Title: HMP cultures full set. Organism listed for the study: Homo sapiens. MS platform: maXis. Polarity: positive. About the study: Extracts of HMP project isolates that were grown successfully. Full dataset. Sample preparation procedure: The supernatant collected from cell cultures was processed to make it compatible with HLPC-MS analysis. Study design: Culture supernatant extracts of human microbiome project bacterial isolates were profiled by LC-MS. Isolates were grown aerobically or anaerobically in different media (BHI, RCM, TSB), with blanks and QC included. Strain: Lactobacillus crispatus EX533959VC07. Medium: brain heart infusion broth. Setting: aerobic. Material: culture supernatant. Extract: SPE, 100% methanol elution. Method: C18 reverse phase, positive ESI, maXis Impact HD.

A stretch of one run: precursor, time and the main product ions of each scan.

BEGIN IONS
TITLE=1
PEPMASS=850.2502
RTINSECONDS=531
371.1023 100
355.0707 69
299.0619 47
267.0002 47
285.0103 45
225.0453 36
223.0666 30
281.0531 27
341.0234 25
359.0303 24
372.1021 23
808.0031 22
429.0849 22
445.1180 19
373.1006 18
207.0320 18
297.0742 17
446.1225 15
END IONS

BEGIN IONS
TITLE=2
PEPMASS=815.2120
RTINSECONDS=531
355.0690 100
299.0640 62
356.0673 45
239.0970 42
281.0521 31
149.0448 21
225.0445 21
147.0676 20
221.0855 20
429.0918 18
282.0496 14
285.0075 14
240.0991 14
415.0380 13
283.0408 12
266.9980 12
344.9811 11
359.0293 10
END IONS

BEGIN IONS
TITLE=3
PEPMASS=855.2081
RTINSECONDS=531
855.2059 100
371.1022 29
372.1011 19
355.0717 19
373.0994 16
357.0709 14
356.0709 14
225.0455 12
266.9996 12
299.0653 12
285.0095 11
223.0659 10
207.0347 10
297.0817 10
447.1201 10
446.1233 8
430.0925 8
224.0669 8
END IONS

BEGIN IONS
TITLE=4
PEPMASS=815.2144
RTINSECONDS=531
355.0699 100
299.0619 39
356.0723 34
221.0861 33
239.0970 31
149.0467 28
281.0508 27
225.0432 20
207.0314 17
147.0658 16
285.0103 16
266.9988 15
344.9785 13
357.0701 13
359.0293 12
300.0615 11
429.0962 10
265.0198 9
END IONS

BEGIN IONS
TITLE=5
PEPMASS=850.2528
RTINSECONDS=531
371.1016 100
355.0714 82
299.0613 49
281.0518 46
223.0646 45
225.0443 45
285.0113 36
207.0329 34
266.9987 33
445.1219 32
429.0929 32
372.1036 28
359.0276 21
297.0820 20
149.0455 18
282.0514 14
341.0177 14
265.0198 13
END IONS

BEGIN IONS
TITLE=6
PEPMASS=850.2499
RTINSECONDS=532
371.1023 100
355.0717 66
281.0522 52
299.0631 51
225.0440 37
445.1225 33
285.0120 33
266.9990 32
223.0633 30
207.0343 28
372.0991 25
297.0828 25
359.0315 24
429.0896 23
373.1015 23
446.1207 20
356.0699 19
341.0190 18
END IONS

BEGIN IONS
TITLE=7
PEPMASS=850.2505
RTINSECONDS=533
371.1018 100
355.0703 61
372.1015 36
299.0616 29
429.0908 27
445.1225 27
223.0636 25
267.0020 24
446.1222 24
297.0802 22
225.0423 21
281.0524 15
503.1055 15
357.0657 14
285.0112 14
373.0935 14
207.0303 12
300.0650 12
END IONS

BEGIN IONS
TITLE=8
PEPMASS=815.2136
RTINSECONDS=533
355.0706 100
299.0636 66
266.9998 57
239.0983 56
356.0678 53
149.0464 51
281.0527 50
147.0681 47
285.0125 34
300.0686 32
207.0312 30
221.0851 30
225.0417 27
344.9825 22
167.0565 22
359.0297 19
284.0303 16
504.1075 15
END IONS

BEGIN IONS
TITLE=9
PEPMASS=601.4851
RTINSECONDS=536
601.4873 100
179.0037 52
194.9970 40
180.9790 26
164.9874 23
197.0124 20
282.2743 14
196.9737 13
166.9811 12
599.5151 11
248.0168 9
310.3153 9
213.0046 7
561.5316 7
182.9872 7
245.1943 6
200.0085 6
162.9732 6
END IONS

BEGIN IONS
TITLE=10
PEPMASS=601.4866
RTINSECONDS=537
601.4911 100
179.0039 36
164.9850 16
197.0140 14
180.9814 13
194.9947 13
213.0061 12
229.0024 8
165.9829 8
180.0000 7
599.5201 6
214.9860 5
451.2785 5
198.9803 4
181.9829 4
178.9671 4
191.0095 4
267.0924 4
END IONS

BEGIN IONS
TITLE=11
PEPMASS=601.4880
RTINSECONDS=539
601.4890 100
179.0003 52
194.9958 45
164.9832 28
213.0076 28
180.9814 19
196.9776 19
197.0112 14
180.0036 12
198.0106 11
267.1016 10
198.9925 9
176.9919 7
237.0358 7
599.5093 7
182.9953 7
599.2952 7
599.3808 7
END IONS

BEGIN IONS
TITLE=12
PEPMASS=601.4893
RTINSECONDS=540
601.4894 100
179.0023 50
194.9965 33
197.0066 33
164.9883 23
180.9792 19
213.0088 11
198.9946 11
180.0028 11
165.9900 10
196.9741 9
210.9929 8
322.2844 7
599.5284 7
133.0072 7
117.0906 6
229.0030 6
179.9703 6
END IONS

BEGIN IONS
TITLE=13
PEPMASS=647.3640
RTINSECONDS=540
647.3666 100
282.2891 16
644.5823 16
644.5286 10
513.4902 9
108.0842 8
645.3111 8
588.4755 7
105.0731 7
375.3056 6
559.4966 6
232.1392 6
608.2653 6
121.0030 6
121.0994 6
157.1004 6
161.0941 6
231.0848 6
END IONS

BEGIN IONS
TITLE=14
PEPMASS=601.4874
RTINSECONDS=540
601.4932 100
179.0051 48
164.9872 32
194.9998 27
197.0146 17
196.9796 17
180.9815 15
213.0094 14
195.9963 13
263.0960 11
210.9979 11
162.9727 9
180.0016 9
166.9831 8
599.4713 7
181.9838 7
165.9834 7
198.9898 6
END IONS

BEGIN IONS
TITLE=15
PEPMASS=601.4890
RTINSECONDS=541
601.4864 100
179.0019 64
194.9964 42
197.0107 25
228.9993 19
164.9826 18
213.0088 18
198.0157 12
165.9842 11
196.9786 10
599.5137 9
310.3153 7
133.0172 7
281.1030 6
210.9872 6
195.9974 6
180.9746 5
599.3983 5
END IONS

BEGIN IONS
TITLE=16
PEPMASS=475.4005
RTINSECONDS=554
475.4000 100
473.3489 56
121.0141 51
137.0084 41
153.0041 24
391.3085 19
205.1142 19
239.1146 18
118.9986 16
154.0015 15
223.1065 13
138.0126 13
217.1590 12
392.3143 11
473.2934 10
175.0676 9
250.2063 9
307.1035 9
END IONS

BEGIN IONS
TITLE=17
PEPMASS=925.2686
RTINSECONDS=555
922.0085 100
371.1056 44
355.0710 31
299.0632 23
445.1224 22
923.0192 15
372.1041 15
429.0901 14
223.0643 14
281.0510 13
267.0015 13
285.0101 13
446.1247 12
789.9915 12
356.0701 11
357.0682 9
373.1048 9
359.0310 8
END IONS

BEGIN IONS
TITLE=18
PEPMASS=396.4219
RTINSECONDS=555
396.4218 100
340.3567 19
130.1564 9
284.2959 6
341.3656 4
379.3149 3
292.1617 2
181.1030 1
221.1485 1
341.3347 1
181.0862 1
243.0799 1
186.1865 1
342.3656 1
201.1894 1
285.2816 1
368.3897 1
376.3857 1
END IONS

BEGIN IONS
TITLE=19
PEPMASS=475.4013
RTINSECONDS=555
475.4013 100
121.0140 67
223.1163 35
137.0084 34
391.3117 19
458.4094 19
457.3890 18
473.3529 18
363.1660 17
392.3137 15
138.0090 15
224.1168 14
205.1113 13
137.0311 11
473.3841 11
308.1128 10
458.3791 10
109.1005 9
END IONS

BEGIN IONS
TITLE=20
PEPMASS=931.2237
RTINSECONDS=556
929.2260 100
931.2256 81
356.0717 23
373.0999 19
355.0685 19
371.1022 19
281.0510 16
357.0700 15
372.1006 13
301.0599 13
447.1219 12
300.0626 12
225.0437 11
268.9949 11
283.0520 11
431.0864 10
432.0834 10
358.0741 9
END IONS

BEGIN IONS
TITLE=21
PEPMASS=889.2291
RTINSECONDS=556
429.0882 100
355.0735 60
149.0460 46
281.0531 45
239.0950 43
147.0672 37
221.0876 33
299.0635 33
225.0434 32
285.0106 30
359.0319 23
295.1015 23
207.0349 23
341.0185 19
430.0911 18
356.0690 17
343.0058 16
344.9763 15
END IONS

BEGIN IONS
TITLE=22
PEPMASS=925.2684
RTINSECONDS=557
922.0091 100
371.1012 67
355.0700 63
281.0506 35
299.0625 35
285.0114 33
445.1228 28
372.1019 28
267.0001 24
429.0914 23
225.0451 23
207.0335 21
223.0648 21
923.0134 20
359.0270 19
373.1004 15
356.0723 15
446.1239 14
END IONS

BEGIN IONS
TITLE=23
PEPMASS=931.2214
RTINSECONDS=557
929.2223 100
931.2213 67
373.1006 23
355.0747 12
225.0452 12
281.0527 11
300.0595 11
356.0699 11
447.1178 11
357.0705 10
371.1016 10
372.1050 10
223.0625 10
299.0632 10
448.1199 9
374.0971 9
446.1177 8
284.0498 8
END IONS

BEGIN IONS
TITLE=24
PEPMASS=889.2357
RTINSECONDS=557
429.0870 100
239.0947 78
299.0605 60
221.0858 55
281.0530 49
341.0161 47
359.0266 47
355.0689 46
285.0087 44
149.0470 31
267.0013 28
147.0655 27
357.0657 24
344.9826 23
241.0936 23
419.0059 23
417.0335 22
207.0351 22
END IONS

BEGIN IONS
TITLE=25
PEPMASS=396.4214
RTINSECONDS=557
396.4232 100
379.3205 22
284.2997 11
335.2276 9
200.2124 8
341.3807 8
124.0692 8
225.0891 8
308.1392 8
80.9496 7
205.1253 7
337.1324 7
337.1854 7
85.0617 7
97.0994 6
130.1493 6
144.1307 6
96.0822 6
END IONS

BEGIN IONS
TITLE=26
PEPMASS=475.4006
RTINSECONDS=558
475.3968 100
137.0126 87
121.0115 61
473.3441 44
391.3077 42
171.0188 26
153.0036 25
221.1207 23
239.1112 21
223.1151 19
94.0637 17
138.9837 17
118.9968 16
149.1048 16
155.1050 15
147.0455 14
472.3228 13
473.2159 12
END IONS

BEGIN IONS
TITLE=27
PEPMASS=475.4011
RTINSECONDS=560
121.0138 100
137.0085 61
223.1206 40
171.0118 34
153.0067 31
473.3333 30
221.1047 28
122.0150 27
458.3927 21
391.3055 20
119.0853 19
239.1102 18
119.0046 17
459.3741 17
109.1096 16
126.0585 15
227.1170 15
280.2009 15
END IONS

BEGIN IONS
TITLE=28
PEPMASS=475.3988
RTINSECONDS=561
475.4018 100
137.0095 56
473.3477 45
121.0141 42
171.0158 33
223.1145 32
153.0051 23
391.3196 22
175.0541 19
154.0034 18
253.0790 17
473.4047 17
391.2715 16
239.1191 13
95.0827 11
207.0317 11
154.9940 11
175.1140 11
END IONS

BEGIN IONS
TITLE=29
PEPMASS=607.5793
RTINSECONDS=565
310.3113 100
607.5847 62
324.2937 56
323.3109 26
327.3399 19
309.3193 19
341.3100 14
355.0676 13
266.9981 12
281.0569 10
356.0757 10
221.0780 7
285.0161 7
585.5556 7
280.2641 7
282.2838 7
311.3181 7
342.3242 7
END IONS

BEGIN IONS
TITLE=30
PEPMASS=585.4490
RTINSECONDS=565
585.4492 100
563.5539 15
564.5481 6
282.2813 6
310.3149 4
299.3139 3
123.0405 2
280.2664 2
308.2903 2
281.2958 2
301.2700 2
325.3217 2
307.1445 2
307.3091 2
283.2957 1
321.2184 1
328.3041 1
583.4250 1
END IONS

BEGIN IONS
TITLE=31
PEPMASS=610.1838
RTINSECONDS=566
355.0717 100
607.5774 81
324.2909 75
310.3137 62
608.5778 48
221.0848 34
266.9995 33
327.3392 32
357.0706 32
147.0658 30
309.3314 28
299.0627 28
356.0712 27
149.0451 25
323.3094 24
239.0971 23
281.0506 21
240.0997 20
END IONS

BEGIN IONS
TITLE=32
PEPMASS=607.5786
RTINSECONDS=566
355.0695 100
607.5798 100
310.3148 96
324.2903 69
299.0633 31
285.0116 26
221.0864 24
323.3068 23
281.0528 21
147.0664 19
309.3276 18
325.2976 18
266.9985 17
311.3162 16
341.3233 13
225.0430 12
308.2950 12
371.1077 12
END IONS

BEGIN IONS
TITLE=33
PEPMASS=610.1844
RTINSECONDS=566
355.0700 100
356.0707 32
607.5780 31
310.3102 30
324.2908 23
239.0952 20
608.5736 16
281.0515 15
149.0480 15
357.0672 15
309.3283 14
299.0626 14
267.0022 14
285.0100 14
323.3074 13
591.5805 12
415.0410 11
610.1785 10
END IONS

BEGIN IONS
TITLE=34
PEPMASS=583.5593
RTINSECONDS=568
308.2949 100
282.2820 82
563.5455 39
564.5487 39
299.3045 27
325.3192 21
309.2971 20
283.2873 18
583.5571 16
581.3685 14
281.2948 13
307.3157 11
580.5519 10
563.4913 9
97.0991 9
123.1117 8
280.2552 8
131.0842 8
END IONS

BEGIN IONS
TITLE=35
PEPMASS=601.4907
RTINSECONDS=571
601.4910 100
179.0034 44
194.9974 43
164.9865 31
197.0133 30
180.9810 16
196.9713 13
181.0021 13
180.0033 12
213.0058 11
210.9897 10
229.0034 10
165.9865 9
599.5311 9
181.9798 8
199.0035 8
198.0098 7
162.9700 7
END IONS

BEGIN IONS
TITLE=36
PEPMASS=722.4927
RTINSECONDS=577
685.4393 100
663.4574 74
495.2711 71
439.2049 66
664.4541 44
327.0787 27
686.4451 24
607.3827 22
496.2625 17
608.3964 13
440.2040 12
665.4581 11
553.3330 9
383.1420 9
551.3065 8
687.4430 8
497.2708 8
301.1528 7
END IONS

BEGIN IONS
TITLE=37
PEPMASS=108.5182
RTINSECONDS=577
74.9387 100
END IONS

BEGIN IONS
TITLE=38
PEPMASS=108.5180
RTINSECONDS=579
108.0807 100
108.9862 73
108.0536 47
END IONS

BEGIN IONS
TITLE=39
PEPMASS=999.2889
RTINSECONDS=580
371.1026 100
355.0715 54
372.1027 47
445.1192 41
299.0629 36
267.0011 32
285.0105 30
223.0648 30
429.0875 29
281.0500 27
373.0981 27
341.0190 24
356.0730 23
225.0442 22
359.0258 21
430.0921 18
447.1189 17
149.0476 16
END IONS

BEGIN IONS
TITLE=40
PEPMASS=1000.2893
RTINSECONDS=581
371.1040 100
355.0703 67
372.0999 45
429.0874 41
267.0014 40
445.1203 39
299.0638 38
281.0512 36
373.1031 34
207.0330 30
285.0113 23
297.0862 22
446.1191 21
223.0645 21
356.0678 20
359.0375 15
147.0684 15
225.0429 13
END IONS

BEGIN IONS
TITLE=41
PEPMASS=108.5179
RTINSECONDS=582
108.0444 100
108.0802 69
END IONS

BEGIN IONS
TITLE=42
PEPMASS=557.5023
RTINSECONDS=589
557.5018 100
517.4101 3
189.1134 2
273.1235 2
420.3282 2
145.0930 2
90.9760 2
120.9543 2
300.3073 2
393.1412 2
95.0497 2
147.1629 2
483.2575 2
181.0822 2
355.1321 2
555.2701 2
225.0408 2
287.1199 2
END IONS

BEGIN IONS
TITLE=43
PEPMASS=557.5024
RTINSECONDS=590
557.5034 100
421.2659 3
530.4451 2
120.0803 2
160.0966 2
174.9902 2
282.2836 2
497.3475 2
490.3295 2
175.0707 2
555.3390 2
80.9438 2
297.1516 2
304.2611 2
489.0801 2
99.1202 2
513.3876 2
173.0321 2
END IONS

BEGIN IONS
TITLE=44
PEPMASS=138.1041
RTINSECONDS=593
138.1048 100
97.0763 28
95.0623 12
107.0411 10
123.0684 10
96.0699 7
96.0429 6
END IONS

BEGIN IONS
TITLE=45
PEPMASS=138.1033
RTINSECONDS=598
138.1053 100
120.0818 12
99.0936 10
126.9893 7
121.0766 6
109.0706 6
120.0611 6
125.0476 5
123.0813 5
80.9461 5
END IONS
